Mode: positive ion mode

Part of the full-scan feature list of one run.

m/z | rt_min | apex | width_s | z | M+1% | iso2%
196.148 | 7.57 | 4.1e1 | 5 | - | - | -
115.967 | 7.57 | 1.8e1 | 6 | - | - | -
169.978 | 7.57 | 1.5e1 | 4 | - | - | -
348.281 | 7.58 | 3.7e1 | 4 | - | - | -
128.958 | 7.59 | 6.2e1 | 5 | - | - | -
139.993 | 7.59 | 2.7e1 | 3 | - | - | -
366.159 | 7.59 | 9.9e1 | 4 | - | - | -
507.380 | 7.59 | 2.8e1 | 4 | - | - | -
768.331 | 7.59 | 1.8e1 | 3 | - | - | -
154.992 | 7.60 | 2.2e1 | 5 | - | - | -
426.174 | 7.60 | 1.8e1 | 3 | - | - | -
803.253 | 7.61 | 5.1e0 | 4 | - | - | -
167.146 | 7.62 | 2.1e1 | 4 | - | - | -
151.112 | 7.62 | 2.1e1 | 5 | - | - | -
712.406 | 7.62 | 1.7e1 | 6 | - | - | -
107.081 | 7.62 | 1.1e1 | 6 | - | - | -
117.959 | 7.62 | 9.3e0 | 3 | - | - | -
111.987 | 7.63 | 2.9e1 | 6 | - | - | -
133.106 | 7.63 | 2.6e1 | 4 | - | - | -
165.137 | 7.63 | 1.6e1 | 3 | - | - | -
111.082 | 7.64 | 9.5e0 | 3 | - | - | -
141.966 | 7.65 | 6.6e1 | 6 | - | - | -
130.970 | 7.66 | 8.6e1 | 13 | - | - | -
271.085 | 7.67 | 4.2e1 | 5 | - | - | -
197.160 | 7.68 | 4.7e1 | 5 | - | - | -
525.256 | 7.69 | 8.1e0 | 3 | - | - | -
180.157 | 7.70 | 3.1e1 | 6 | - | - | -
121.103 | 7.70 | 1.2e1 | 4 | - | - | -
137.138 | 7.70 | 1.2e1 | 3 | - | - | -
100.508 | 7.71 | 2.3e1 | 8 | - | - | -
331.082 | 7.71 | 6.1e0 | 5 | - | - | -
238.071 | 7.72 | 8.8e1 | 7 | - | - | -
279.102 | 7.72 | 8.0e1 | 6 | - | - | -
197.156 | 7.72 | 4.3e1 | 5 | - | - | -
133.102 | 7.72 | 1.9e1 | 4 | - | - | -
105.073 | 7.72 | 1.1e1 | 4 | - | - | -
271.091 | 7.73 | 4.5e1 | 5 | - | - | -
200.014 | 7.73 | 7.1e0 | 4 | - | - | -
112.958 | 7.75 | 1.4e1 | 6 | - | - | -
100.012 | 7.75 | 8.1e0 | 4 | - | - | -
115.970 | 7.77 | 2.6e1 | 3 | - | - | -
115.966 | 7.78 | 2.4e1 | 8 | - | - | -
111.990 | 7.79 | 3.4e1 | 7 | - | - | -
113.016 | 7.80 | 1.3e1 | 4 | - | - | -
128.955 | 7.81 | 8.6e1 | 5 | - | - | -
141.965 | 7.81 | 6.9e1 | 4 | - | - | -
159.960 | 7.81 | 1.3e1 | 3 | - | - | -
351.212 | 7.81 | 4.1e0 | 5 | - | - | -
110.021 | 7.81 | 3.4e1 | 11 | - | - | -
102.095 | 7.82 | 7.1e0 | 3 | - | - | -
102.507 | 7.82 | 5.1e0 | 5 | - | - | -
141.002 | 7.84 | 9.1e0 | 4 | - | - | -
100.511 | 7.85 | 2.2e1 | 6 | - | - | -
142.964 | 7.85 | 7.9e0 | 2 | - | - | -
113.966 | 7.86 | 8.3e1 | 42 | - | - | -
128.958 | 7.86 | 7.3e1 | 3 | - | - | -
186.960 | 7.86 | 5.5e1 | 6 | - | - | -
117.957 | 7.87 | 1.1e1 | 5 | - | - | -
114.971 | 7.88 | 2.1e1 | 3 | - | - | -
156.966 | 7.88 | 1.6e1 | 3 | - | - | -
110.520 | 7.88 | 7.6e0 | 4 | - | - | -
171.996 | 7.89 | 1.8e1 | 5 | - | - | -
112.963 | 7.90 | 1.6e1 | 6 | - | - | -
139.993 | 7.91 | 2.5e1 | 5 | - | - | -
114.076 | 7.92 | 1.0e1 | 7 | - | - | -
126.968 | 7.92 | 7.1e0 | 5 | - | - | -
283.245 | 7.92 | 2.6e1 | 7 | - | - | -
102.032 | 7.92 | 8.1e0 | 5 | - | - | -
124.963 | 7.92 | 7.1e0 | 4 | - | - | -
567.317 | 7.93 | 7.5e1 | 4 | - | - | -
531.311 | 7.95 | 4.3e1 | 3 | - | - | -
551.312 | 7.95 | 1.8e1 | 5 | - | - | -
113.013 | 7.95 | 1.0e1 | 5 | - | - | -
301.257 | 7.96 | 3.7e1 | 7 | - | - | -
115.966 | 7.96 | 2.7e1 | 2 | - | - | -
144.990 | 7.96 | 4.1e0 | 4 | - | - | -
113.966 | 7.97 | 8.1e1 | 12 | - | - | -
114.982 | 7.97 | 1.1e1 | 5 | - | - | -
186.964 | 7.97 | 6.3e1 | 3 | - | - | -
112.523 | 7.97 | 1.0e1 | 3 | - | - | -
145.928 | 7.97 | 9.2e0 | 5 | - | - | -
145.984 | 7.97 | 4.2e0 | 6 | - | - | -
101.072 | 7.99 | 5.1e0 | 5 | - | - | -
129.958 | 8.00 | 5.1e0 | 6 | - | - | -
176.999 | 8.01 | 7.1e0 | 4 | - | - | -
149.035 | 8.02 | 5.1e0 | 4 | - | - | -
111.523 | 8.06 | 1.7e1 | 4 | - | - | -
176.981 | 8.06 | 1.0e1 | 4 | - | - | -
114.071 | 8.07 | 1.0e1 | 4 | - | - | -
115.966 | 8.08 | 2.5e1 | 6 | - | - | -
127.968 | 8.10 | 6.1e0 | 5 | - | - | -
260.885 | 8.12 | 4.2e0 | 7 | - | - | -
124.961 | 8.13 | 8.1e0 | 6 | - | - | -
113.966 | 8.13 | 9.3e1 | 19 | - | - | -
186.960 | 8.13 | 5.2e1 | 3 | - | - | -
159.968 | 8.13 | 1.6e1 | 7 | - | - | -
114.074 | 8.14 | 1.2e1 | 5 | - | - | -
137.982 | 8.15 | 9.1e0 | 6 | - | - | -
128.955 | 8.17 | 7.8e1 | 14 | - | - | -
241.891 | 8.17 | 2.2e1 | 6 | - | - | -
143.962 | 8.17 | 2.0e1 | 4 | - | - | -
115.961 | 8.18 | 3.1e1 | 6 | - | - | -
102.023 | 8.18 | 9.1e0 | 10 | - | - | -
110.528 | 8.18 | 3.0e0 | 4 | - | - | -
186.966 | 8.19 | 6.7e1 | 6 | - | - | -
153.983 | 8.19 | 1.0e1 | 3 | - | - | -
163.098 | 8.19 | 4.1e0 | 6 | - | - | -
154.992 | 8.19 | 2.1e1 | 4 | - | - | -
113.015 | 8.22 | 9.1e0 | 5 | - | - | -
117.964 | 8.23 | 1.0e1 | 8 | - | - | -
130.970 | 8.24 | 8.5e1 | 48 | - | - | -
111.518 | 8.24 | 2.0e1 | 11 | - | - | -
236.944 | 8.24 | 8.1e0 | 6 | - | - | -
129.960 | 8.24 | 7.3e0 | 5 | - | - | -
250.169 | 8.25 | 1.3e1 | 4 | - | - | -
112.518 | 8.25 | 1.2e1 | 7 | - | - | -
141.966 | 8.26 | 7.3e1 | 5 | 1 | 18 | 20
183.987 | 8.26 | 4.1e0 | 5 | - | - | -
165.991 | 8.27 | 1.0e1 | 3 | - | - | -
112.016 | 8.29 | 6.0e1 | 22 | - | - | -
141.964 | 8.30 | 7.5e1 | 4 | - | - | -
186.963 | 8.30 | 6.9e1 | 7 | - | - | -
115.964 | 8.30 | 2.5e1 | 8 | - | - | -
149.970 | 8.30 | 8.8e0 | 3 | - | - | -
110.020 | 8.31 | 3.9e1 | 20 | - | - | -
100.508 | 8.31 | 2.4e1 | 6 | - | - | -
275.886 | 8.32 | 9.1e0 | 5 | - | - | -
114.969 | 8.33 | 1.4e1 | 6 | - | - | -
113.023 | 8.33 | 1.1e1 | 5 | - | - | -
137.984 | 8.33 | 1.0e1 | 4 | - | - | -
154.012 | 8.34 | 7.1e0 | 4 | - | - | -
111.984 | 8.36 | 4.1e1 | 8 | - | - | -
172.969 | 8.36 | 6.1e0 | 5 | - | - | -
129.957 | 8.38 | 6.1e0 | 3 | - | - | -
102.090 | 8.38 | 6.1e0 | 4 | - | - | -
112.524 | 8.40 | 8.7e0 | 6 | - | - | -
130.003 | 8.40 | 4.1e0 | 9 | - | - | -
140.992 | 8.41 | 1.1e1 | 7 | - | - | -
128.956 | 8.41 | 8.0e1 | 18 | - | - | -
139.040 | 8.42 | 8.1e0 | 4 | - | - | -
138.007 | 8.42 | 5.1e0 | 6 | - | - | -
141.965 | 8.44 | 7.4e1 | 18 | - | - | -
139.987 | 8.44 | 2.5e1 | 5 | - | - | -
182.982 | 8.44 | 1.6e1 | 4 | - | - | -
110.520 | 8.45 | 6.7e0 | 6 | - | - | -
154.994 | 8.46 | 3.1e1 | 4 | - | - | -
102.098 | 8.46 | 6.7e0 | 5 | - | - | -
169.967 | 8.46 | 1.4e1 | 5 | - | - | -
172.973 | 8.46 | 1.2e1 | 5 | - | - | -
112.019 | 8.48 | 5.4e1 | 7 | - | - | -
117.966 | 8.48 | 7.3e0 | 4 | - | - | -
147.050 | 8.48 | 5.1e0 | 5 | - | - | -
102.516 | 8.48 | 3.0e0 | 4 | - | - | -
111.988 | 8.50 | 3.0e1 | 6 | - | - | -
112.515 | 8.50 | 9.1e0 | 3 | - | - | -
124.955 | 8.50 | 6.1e0 | 3 | - | - | -
100.956 | 8.50 | 3.0e0 | 7 | - | - | -
113.966 | 8.51 | 8.5e1 | 47 | - | - | -
186.963 | 8.51 | 6.0e1 | 12 | - | - | -
117.935 | 8.51 | 1.2e1 | 2 | - | - | -
110.513 | 8.51 | 7.0e0 | 4 | - | - | -
141.005 | 8.52 | 8.6e0 | 4 | - | - | -
169.983 | 8.53 | 2.3e1 | 3 | - | - | -
139.982 | 8.53 | 1.7e1 | 5 | - | - | -
172.978 | 8.53 | 1.2e1 | 6 | - | - | -
114.069 | 8.53 | 7.1e0 | 4 | - | - | -
160.968 | 8.53 | 3.0e0 | 8 | - | - | -
112.962 | 8.54 | 1.8e1 | 3 | - | - | -
476.769 | 8.54 | 2.0e0 | 4 | - | - | -
114.970 | 8.55 | 1.3e1 | 7 | - | - | -
133.929 | 8.55 | 4.1e0 | 5 | - | - | -
100.511 | 8.56 | 2.6e1 | 9 | - | - | -
100.956 | 8.56 | 3.0e0 | 7 | - | - | -
151.975 | 8.57 | 3.0e0 | 3 | - | - | -
115.965 | 8.57 | 2.9e1 | 3 | - | - | -
143.961 | 8.58 | 2.0e1 | 13 | - | - | -
117.933 | 8.58 | 9.1e0 | 5 | - | - | -
110.035 | 8.58 | 9.1e0 | 3 | - | - | -
144.976 | 8.58 | 6.1e0 | 4 | - | - | -
1464.217 | 8.58 | 4.1e0 | 4 | - | - | -
103.959 | 8.59 | 4.1e0 | 4 | - | - | -
113.964 | 8.60 | 7.9e1 | 6 | - | - | -
204.972 | 8.60 | 4.1e0 | 4 | - | - | -
151.975 | 8.60 | 3.0e0 | 3 | - | - | -
289.897 | 8.60 | 3.0e0 | 4 | - | - | -
112.019 | 8.61 | 5.6e1 | 3 | - | - | -
110.016 | 8.62 | 3.5e1 | 6 | - | - | -
139.993 | 8.63 | 3.5e1 | 3 | - | - | -
158.015 | 8.63 | 1.2e1 | 4 | - | - | -
101.519 | 8.63 | 3.0e0 | 7 | - | - | -
130.972 | 8.63 | 7.0e1 | 8 | - | - | -
111.982 | 8.63 | 3.0e1 | 3 | - | - | -
112.964 | 8.63 | 2.6e1 | 3 | - | - | -
101.963 | 8.63 | 4.1e0 | 5 | - | - | -
163.995 | 8.63 | 4.1e0 | 5 | - | - | -
154.991 | 8.65 | 2.9e1 | 5 | - | - | -
115.969 | 8.65 | 2.8e1 | 4 | - | - | -
156.994 | 8.66 | 1.4e1 | 2 | - | - | -
166.004 | 8.66 | 1.2e1 | 4 | - | - | -
153.003 | 8.66 | 6.3e0 | 2 | - | - | -
